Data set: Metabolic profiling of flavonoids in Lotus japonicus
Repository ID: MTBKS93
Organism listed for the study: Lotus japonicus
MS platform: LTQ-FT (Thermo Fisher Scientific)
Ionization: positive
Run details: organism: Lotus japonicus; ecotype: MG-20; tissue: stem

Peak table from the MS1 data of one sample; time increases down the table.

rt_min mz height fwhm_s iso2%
8.18 308.0923 2.1e4 23 -
8.21 271.1890 1.1e5 19 -
8.31 345.0806 3.4e4 9 -
8.34 340.1252 7.4e4 21 -
8.34 322.2965 3.8e4 37 -
8.37 250.2104 3.8e4 13 -
8.44 271.1890 1.0e5 15 -
8.45 252.2179 1.1e5 49 -
8.45 295.2684 7.2e4 23 -
8.50 308.0923 2.4e4 35 -
8.63 250.2103 3.5e4 12 -
8.76 271.1890 1.1e5 13 -
8.81 267.2370 2.0e4 18 -
8.82 308.0923 2.3e4 4 -
8.89 308.0923 2.4e4 26 -
8.91 322.2964 2.7e4 26 -
9.02 271.1890 1.3e5 20 -
9.07 295.2684 6.9e4 27 -
9.08 391.2859 2.3e4 204 -
9.13 1124.6890 2.9e4 203 -
9.16 267.2370 2.3e4 33 -
9.21 250.2103 3.7e4 31 -
9.28 252.2179 1.0e5 5 -
9.33 295.2684 7.0e4 9 -
9.33 287.1630 2.2e4 110 -
9.36 250.2104 3.5e4 7 -
9.47 295.2684 7.4e4 5 -
9.52 287.1630 2.2e4 28 -
9.55 272.1924 2.0e4 25 -
9.64 250.2103 3.6e4 18 -
9.64 470.3591 3.3e4 93 -
9.65 252.2179 1.1e5 52 -
9.65 295.2684 7.6e4 16 -
9.82 469.3557 1.0e5 95 -
9.85 322.2964 2.2e4 6 -
9.91 287.1630 2.1e4 23 -
10.04 267.2370 2.0e4 12 -
10.08 295.2684 7.1e4 14 -
10.11 250.2103 3.2e4 6 -
10.12 480.9858 5.9e4 61 -
